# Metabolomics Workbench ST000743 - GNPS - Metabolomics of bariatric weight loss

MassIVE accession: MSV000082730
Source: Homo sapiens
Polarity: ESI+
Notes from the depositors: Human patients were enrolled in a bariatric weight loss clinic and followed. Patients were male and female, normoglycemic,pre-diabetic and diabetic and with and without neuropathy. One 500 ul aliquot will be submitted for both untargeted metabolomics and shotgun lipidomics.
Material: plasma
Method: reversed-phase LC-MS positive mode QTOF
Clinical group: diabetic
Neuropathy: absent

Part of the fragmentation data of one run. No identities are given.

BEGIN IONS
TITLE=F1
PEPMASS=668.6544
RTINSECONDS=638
147.1163 27
161.1323 29
162.1358 21
244.2131 21
369.3511 460
370.3545 999
371.3581 765
END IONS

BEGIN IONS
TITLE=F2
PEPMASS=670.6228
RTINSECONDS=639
135.1144 23
136.1176 20
162.1337 22
244.2130 23
369.3499 169
370.3544 559
371.3568 988
372.3601 757
373.3665 227
670.6241 999
END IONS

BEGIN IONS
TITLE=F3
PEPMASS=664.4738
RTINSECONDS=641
121.1012 24
161.1302 43
203.1812 24
327.0795 23
367.3359 45
369.3524 999
439.1899 54
496.2585 104
496.2786 57
551.3024 30
551.3339 50
552.3147 65
552.3522 93
608.3901 136
629.5176 41
629.5593 75
646.6508 44
647.4630 33
647.5739 213
647.7018 54
END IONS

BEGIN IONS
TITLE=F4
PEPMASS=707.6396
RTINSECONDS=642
59.0627 132
184.0774 11
337.1764 15
369.3599 16
410.3922 10
672.4237 45
690.6905 13
690.7339 47
707.6367 999
END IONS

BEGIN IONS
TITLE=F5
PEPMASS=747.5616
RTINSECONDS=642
135.1196 6
147.1132 8
161.1337 10
175.1564 6
184.0767 14
217.1961 7
233.2277 8
243.2219 8
319.1945 130
369.3495 133
369.3762 14
379.2169 72
379.2870 15
745.1780 7
747.5618 999
END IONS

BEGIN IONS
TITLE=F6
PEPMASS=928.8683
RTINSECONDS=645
203.1790 52
269.2253 66
271.2424 28
287.2358 113
289.2520 47
339.2893 38
341.3044 143
579.5345 36
601.5174 71
603.5327 52
605.5497 673
607.5646 999
627.5341 732
629.5488 277
631.5653 70
655.5653 55
893.7972 35
910.8967 21
911.8045 302
925.8594 37
END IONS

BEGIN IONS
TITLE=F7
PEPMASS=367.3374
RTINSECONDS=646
88.1131 999
89.1162 353
159.1161 21
322.3094 21
367.3390 245
END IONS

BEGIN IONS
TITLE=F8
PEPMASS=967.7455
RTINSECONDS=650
118.0857 59
119.0270 113
579.5395 533
599.4876 38
600.5197 30
602.5338 28
645.5897 62
646.5783 59
646.6000 29
668.5756 35
669.5665 30
669.5861 32
670.5769 73
670.6099 43
671.6158 23
866.8140 999
871.7626 48
909.7729 92
909.8054 111
950.8276 127
950.8823 24
END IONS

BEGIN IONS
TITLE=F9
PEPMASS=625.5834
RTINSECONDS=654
81.0707 48
116.1456 16
121.1034 14
161.1320 23
163.1455 21
189.1629 20
203.1811 24
229.2044 19
233.2229 13
243.2119 41
257.2245 17
259.2408 34
285.2546 19
287.2774 59
301.2933 13
313.2910 20
369.3536 597
625.5911 999
END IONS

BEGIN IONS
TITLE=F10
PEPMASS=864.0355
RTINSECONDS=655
562.5277 33
563.5423 504
564.5416 999
565.5550 59
566.5597 114
576.5063 26
577.5214 72
578.5235 147
589.5565 311
590.5585 761
592.5675 32
603.5394 28
604.5380 76
846.7998 271
END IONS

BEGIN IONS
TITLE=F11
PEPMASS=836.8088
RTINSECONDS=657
184.0739 25
537.5223 539
551.4985 43
563.5362 999
565.5386 42
565.5602 44
577.5190 162
591.5643 25
819.7852 112
819.8226 41
836.8035 685
END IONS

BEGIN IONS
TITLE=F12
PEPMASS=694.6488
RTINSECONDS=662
369.3534 247
370.3553 25
397.3827 37
579.5335 999
694.6478 142
END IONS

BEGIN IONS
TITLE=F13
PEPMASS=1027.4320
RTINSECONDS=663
633.9302 87
634.9361 739
635.9421 83
760.0181 113
761.0451 15
902.3510 16
1027.4253 999
END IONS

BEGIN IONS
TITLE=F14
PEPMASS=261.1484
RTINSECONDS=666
88.1124 238
98.9755 999
99.9770 63
142.0353 226
159.0388 319
160.0326 240
219.1105 281
261.1488 205
END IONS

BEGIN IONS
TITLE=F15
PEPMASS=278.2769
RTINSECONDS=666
65.0375 23
98.9769 216
121.0264 51
149.0233 999
158.0127 531
200.9679 47
205.0881 244
218.0429 56
218.0647 173
END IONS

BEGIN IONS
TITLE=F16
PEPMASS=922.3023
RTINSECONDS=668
551.5133 11
579.5318 9
606.5615 8
607.5676 6
620.5386 7
621.5532 11
621.5803 7
622.5659 15
622.6000 9
633.8893 7
634.5851 12
648.6108 12
649.6078 16
887.7811 8
899.8218 6
899.8366 10
905.7759 6
922.3019 999
END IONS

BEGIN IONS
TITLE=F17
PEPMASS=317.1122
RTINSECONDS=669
102.1249 31
128.9544 46
229.0460 15
231.0862 46
246.2350 64
256.9638 49
282.2511 68
300.2591 35
317.1159 999
END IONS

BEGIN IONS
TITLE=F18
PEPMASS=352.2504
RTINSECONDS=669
74.0976 999
335.2234 22
352.2478 581
END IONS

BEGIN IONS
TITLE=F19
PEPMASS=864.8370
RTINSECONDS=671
563.5390 224
565.5490 788
577.5133 151
579.5296 32
591.5682 860
593.5845 27
605.5508 37
847.8117 178
864.8289 999
END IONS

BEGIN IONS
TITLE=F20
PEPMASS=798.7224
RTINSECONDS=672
113.1303 21
149.0222 139
184.0718 117
261.1519 45
279.1634 65
369.3441 27
369.3593 50
391.2836 999
408.3171 73
551.4942 28
738.8320 33
747.5297 55
780.8444 22
END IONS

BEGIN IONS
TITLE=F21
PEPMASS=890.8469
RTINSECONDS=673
369.3534 9
547.4915 9
563.5552 12
565.5580 13
575.5023 44
577.5122 24
589.5549 93
591.5648 434
593.5852 219
603.5342 95
605.5632 14
610.5793 11
617.5840 194
619.5956 37
645.6227 48
808.5629 16
808.5964 15
823.8482 9
837.8370 12
855.8679 16
873.8201 77
873.8498 19
873.8745 11
873.9077 18
873.9363 14
890.8419 999
END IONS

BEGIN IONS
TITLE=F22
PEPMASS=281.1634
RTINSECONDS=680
121.0291 29
122.0340 34
123.0306 28
149.0232 553
150.0266 836
151.0283 999
205.0882 26
206.0891 88
207.0933 179
281.1656 241
END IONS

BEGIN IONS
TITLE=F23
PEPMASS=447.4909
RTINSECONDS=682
55.0591 41
57.0729 44
57.0838 9
69.0741 90
71.0909 42
83.0872 92
83.0927 17
85.0989 55
88.1159 6
97.1012 102
99.1202 12
111.1195 124
125.1383 72
139.1427 20
139.1541 7
141.1601 30
149.0240 181
151.1439 31
155.1770 15
181.1942 25
195.2188 26
209.2222 27
211.2415 9
223.2389 28
265.3003 30
301.1359 22
307.1913 22
387.2003 12
412.3457 114
430.2598 107
447.4943 999
END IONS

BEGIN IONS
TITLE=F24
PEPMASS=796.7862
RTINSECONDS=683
81.0712 12
109.0977 14
132.1429 8
137.1335 8
184.0737 100
249.2713 13
279.2282 11
305.2475 12
307.2605 9
363.3994 8
387.3857 8
457.3908 9
475.5244 9
490.5423 12
497.5073 56
499.5206 120
499.5430 45
516.5314 15
516.5522 15
517.4926 12
523.4748 70
537.4634 16
551.5070 22
613.4792 10
630.8525 10
667.6520 24
681.6597 14
736.8441 18
736.9301 44
747.4827 26
763.5151 25
779.6812 15
779.7586 308
779.7873 89
779.8329 11
796.7847 999
END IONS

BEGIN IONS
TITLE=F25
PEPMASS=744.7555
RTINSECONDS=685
97.1024 14
111.1161 16
125.1338 23
153.1664 16
184.0703 39
279.2343 40
298.2810 39
405.3694 17
419.3877 22
445.4806 20
447.4941 308
447.5264 37
464.5254 43
503.4873 19
517.4933 66
543.5830 57
603.5272 15
603.5394 21
615.6083 50
640.9085 15
684.9393 22
709.5357 29
727.7268 635
744.7606 999
END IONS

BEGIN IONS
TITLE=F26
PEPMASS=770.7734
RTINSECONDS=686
184.0716 26
277.2178 29
296.2547 16
305.2386 15
317.3293 17
361.3893 17
447.4911 67
471.4859 28
473.5031 33
475.5252 203
492.5505 27
611.6481 16
710.8958 17
753.7493 718
770.7713 999
END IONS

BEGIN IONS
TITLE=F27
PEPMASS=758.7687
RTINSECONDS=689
184.0730 999
461.5052 189
478.5333 35
629.6203 37
741.7493 450
758.7773 691
END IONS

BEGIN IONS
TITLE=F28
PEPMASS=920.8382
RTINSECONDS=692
367.3358 19
369.3500 82
621.5568 17
621.6230 15
623.5743 579
647.5742 139
835.6592 16
920.8427 999
END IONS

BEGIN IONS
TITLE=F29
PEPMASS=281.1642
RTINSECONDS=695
121.0281 38
122.0326 30
123.0336 33
149.0226 588
150.0263 826
151.0280 999
205.0853 42
206.0881 86
207.0907 203
281.1648 264
END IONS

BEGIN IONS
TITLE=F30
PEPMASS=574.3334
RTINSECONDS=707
149.0226 425
205.0851 340
279.1588 999
296.1869 44
574.3382 72
END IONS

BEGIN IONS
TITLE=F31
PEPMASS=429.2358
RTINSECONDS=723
59.0617 13
88.1141 15
118.9731 6
137.0969 6
165.0896 72
177.0889 9
185.1197 6
186.1166 9
205.1227 8
219.1418 9
227.0008 9
227.9894 5
248.9706 5
295.1920 11
300.8859 8
308.9543 11
324.9495 6
324.9687 21
324.9960 9
325.0130 8
329.0301 8
341.0036 11
351.0093 9
368.9048 8
368.9641 8
369.1756 5
369.2000 8
371.1292 6
371.1602 30
383.3305 32
412.3167 6
429.2406 999
END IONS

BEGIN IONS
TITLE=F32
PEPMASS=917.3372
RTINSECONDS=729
611.8781 28
612.8837 355
613.8900 194
614.8938 18
822.4726 8
832.5823 16
835.6611 10
899.9540 11
917.3441 999
END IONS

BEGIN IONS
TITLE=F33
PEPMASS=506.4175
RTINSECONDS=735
59.0633 32
88.1136 206
102.1258 26
116.1439 999
207.0850 23
215.1250 46
227.0003 39
228.1670 28
301.1532 32
339.1593 24
401.9836 68
429.2436 43
445.9761 22
446.2414 22
453.2455 22
471.2158 77
471.2924 57
489.3055 52
506.4209 713
END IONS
